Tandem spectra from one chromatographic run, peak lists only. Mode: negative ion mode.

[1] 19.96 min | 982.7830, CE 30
(125.8277 87)
(194.9183 95)
(243.7988 77)
(267.2332 865)
(268.2359 117)
(269.2498 200)
(281.2491 999)
(283.2670 97)
(295.2643 155)
(568.3940 90)
(832.8674 92)

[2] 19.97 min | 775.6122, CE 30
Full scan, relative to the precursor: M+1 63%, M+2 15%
(152.9967 121)
(303.2346 117)
(305.2481 838)
(306.2552 97)
(345.8839 99)
(405.0666 87)
(439.6640 86)
(502.5107 88)
(524.8996 90)
(535.8931 85)
(715.5947 999)
(716.5934 230)

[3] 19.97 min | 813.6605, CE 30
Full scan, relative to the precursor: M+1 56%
(114.9666 836)
(295.7377 940)
(444.8785 999)

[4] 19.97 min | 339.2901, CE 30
(55.0289 78)
(105.7653 68)
(178.5180 70)
(194.3836 69)
(304.3908 85)
(339.2883 999)

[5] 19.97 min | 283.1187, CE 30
(282.2515 12)
(283.1986 8)
(283.2643 999)
(283.3470 8)

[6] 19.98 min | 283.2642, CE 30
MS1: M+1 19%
(283.1980 8)
(283.2643 999)
(283.3295 5)
(283.3466 7)

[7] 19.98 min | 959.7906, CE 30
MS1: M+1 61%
(106.1001 999)
(226.9940 913)
(320.1844 859)
(390.1520 807)
(494.2805 839)
(515.3561 912)
(954.2184 884)

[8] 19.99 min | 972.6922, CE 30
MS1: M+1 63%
(143.8735 999)
(147.3311 898)
(241.2975 824)

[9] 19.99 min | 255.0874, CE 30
(255.1252 6)
(255.1613 10)
(255.1989 60)
(255.2327 999)

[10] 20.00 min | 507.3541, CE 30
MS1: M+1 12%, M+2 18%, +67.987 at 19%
(59.0139 999)
(127.3825 314)
(305.8483 310)

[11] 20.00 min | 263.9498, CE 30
(57.8896 999)
(66.9642 871)
(74.0097 884)
(166.0771 820)

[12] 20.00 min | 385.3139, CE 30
(56.9303 445)
(59.0141 632)
(77.8955 372)
(87.1113 415)
(91.0226 587)
(152.8573 416)
(175.1224 414)
(262.2502 373)
(369.2840 999)

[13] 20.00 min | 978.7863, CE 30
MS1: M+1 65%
(146.1135 69)
(150.0261 81)
(166.8716 79)
(265.2185 266)
(267.2343 155)
(279.2332 999)
(599.6583 72)
(730.5650 78)
(978.7849 430)

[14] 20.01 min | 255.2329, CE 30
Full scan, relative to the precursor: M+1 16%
(173.0459 7)
(255.2328 999)

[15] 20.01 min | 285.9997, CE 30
(59.0139 999)
(74.0869 133)
(215.8332 143)
(225.9782 185)

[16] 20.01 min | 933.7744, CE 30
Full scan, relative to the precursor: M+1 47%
(125.2434 914)
(147.4952 999)
(166.5170 929)

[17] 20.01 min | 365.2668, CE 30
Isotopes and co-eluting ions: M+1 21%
(59.0139 165)
(67.5239 87)
(99.1995 84)
(100.6213 87)
(283.2645 999)
(365.2684 166)

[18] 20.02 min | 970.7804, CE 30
(161.8833 318)
(216.2111 310)
(241.2180 942)
(255.2339 448)
(269.2501 999)

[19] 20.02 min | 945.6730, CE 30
(152.7284 999)
(211.7432 870)
(249.4658 923)
(316.2646 876)
(496.6616 972)
(536.3248 857)

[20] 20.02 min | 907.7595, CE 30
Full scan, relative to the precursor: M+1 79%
(172.0331 554)
(188.8352 543)
(243.7529 576)
(279.2338 999)
(280.2383 847)
(458.0755 552)
(720.2486 539)
(876.3394 631)

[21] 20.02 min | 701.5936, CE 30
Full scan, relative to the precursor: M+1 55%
(249.0224 212)
(641.5709 999)

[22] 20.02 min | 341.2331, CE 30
(59.0138 230)
(112.9854 999)
(239.0430 210)
(341.2315 438)

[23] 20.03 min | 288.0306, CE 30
(59.0139 999)
(203.9730 153)
(227.9733 161)

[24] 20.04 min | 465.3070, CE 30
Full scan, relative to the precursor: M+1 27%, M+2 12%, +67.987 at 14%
(52.7244 54)
(54.6275 50)
(59.0138 999)
(130.5785 53)
(147.9163 57)
(405.2877 330)

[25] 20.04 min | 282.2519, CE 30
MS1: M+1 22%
(95.9349 54)
(174.7867 52)
(201.0267 56)
(282.2524 999)

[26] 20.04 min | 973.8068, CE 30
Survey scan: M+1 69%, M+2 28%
(114.6844 858)
(443.5521 999)
(647.6712 972)

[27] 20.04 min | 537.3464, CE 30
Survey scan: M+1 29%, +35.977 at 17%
(59.0139 999)
(82.9304 301)
(140.9714 305)
(329.0915 343)
(477.3253 693)

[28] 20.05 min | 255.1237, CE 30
(173.0467 999)

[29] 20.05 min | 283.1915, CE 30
(283.2643 999)
(283.3467 9)

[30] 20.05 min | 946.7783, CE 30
(187.7489 659)
(191.6429 729)
(203.7084 757)
(282.6222 637)
(295.2285 999)
(300.1695 687)
(605.0782 700)

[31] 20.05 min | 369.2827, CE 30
(55.6838 91)
(59.0140 227)
(99.0087 140)
(201.5731 109)
(369.2838 999)

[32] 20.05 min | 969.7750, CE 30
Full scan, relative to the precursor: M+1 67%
(153.0215 856)
(275.8995 950)
(373.9949 976)
(450.8326 938)
(475.5406 999)

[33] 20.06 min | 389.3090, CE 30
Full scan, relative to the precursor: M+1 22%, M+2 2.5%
(59.0139 999)

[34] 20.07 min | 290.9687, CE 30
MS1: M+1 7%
(59.0138 106)
(61.9882 999)
(122.1485 50)
(272.1866 47)

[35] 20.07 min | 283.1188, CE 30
(282.2527 11)
(283.1984 8)
(283.2643 999)

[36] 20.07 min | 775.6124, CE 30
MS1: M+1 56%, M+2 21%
(242.9642 67)
(305.2504 181)
(715.5955 999)
(716.6058 166)

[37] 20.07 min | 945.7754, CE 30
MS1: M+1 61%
(113.3084 853)
(163.1937 833)
(173.0121 999)
(727.5422 965)

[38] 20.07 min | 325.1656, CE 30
(59.0140 573)
(225.1503 562)
(325.1687 999)

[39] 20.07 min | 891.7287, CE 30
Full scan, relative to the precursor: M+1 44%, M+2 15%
(174.2062 795)
(232.2534 674)
(465.7988 739)
(766.9914 999)

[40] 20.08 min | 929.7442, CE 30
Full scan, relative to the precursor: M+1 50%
(194.2275 936)
(219.0598 803)
(491.7461 756)
(562.4195 999)
(761.1012 832)

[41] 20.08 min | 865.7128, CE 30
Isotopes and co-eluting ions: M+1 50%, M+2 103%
(102.5173 816)
(105.3484 800)
(108.5472 811)
(407.1794 828)
(537.2920 999)

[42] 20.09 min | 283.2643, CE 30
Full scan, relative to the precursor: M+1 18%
(283.1979 8)
(283.2643 999)
(283.3468 7)

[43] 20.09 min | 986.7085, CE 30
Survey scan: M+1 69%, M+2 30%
(105.9838 565)
(129.6431 592)
(183.1584 568)
(270.2539 999)

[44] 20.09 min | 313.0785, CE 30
(59.0140 363)
(91.0219 999)
(97.9182 99)

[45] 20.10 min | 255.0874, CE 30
(87.0084 999)

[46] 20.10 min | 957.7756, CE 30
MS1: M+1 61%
(131.9763 818)
(132.3303 775)
(552.1409 835)
(833.9299 999)

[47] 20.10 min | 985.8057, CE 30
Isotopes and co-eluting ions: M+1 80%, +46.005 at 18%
(136.1078 245)
(204.1973 269)
(269.2493 999)
(270.2534 562)
(523.9753 270)
(710.8979 257)
(748.8199 278)
(879.9249 305)

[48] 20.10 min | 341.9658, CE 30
(59.0138 202)
(68.9956 139)
(73.9889 118)
(112.9855 999)
(257.7422 121)
(257.9955 115)
(309.3519 109)

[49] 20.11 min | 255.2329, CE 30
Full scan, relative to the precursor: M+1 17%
(173.0455 7)
(255.2328 999)

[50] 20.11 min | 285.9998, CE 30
(59.0139 999)
(225.9790 190)

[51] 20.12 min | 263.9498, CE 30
(67.4522 962)
(73.9264 935)
(113.7733 999)
(156.4037 982)

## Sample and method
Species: Caenorhabditis elegans
MS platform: Thermo Orbitrap ID-X Tribrid
Study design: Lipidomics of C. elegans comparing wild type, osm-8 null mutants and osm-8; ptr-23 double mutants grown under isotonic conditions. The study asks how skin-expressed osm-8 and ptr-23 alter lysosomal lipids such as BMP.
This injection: method: negative mode lipidomics, C18; genotype: wild type; time: day 1 adult; medium: NGM plates with OP50, 51 mM NaCl; material: whole worms (day 1 adults)
Title: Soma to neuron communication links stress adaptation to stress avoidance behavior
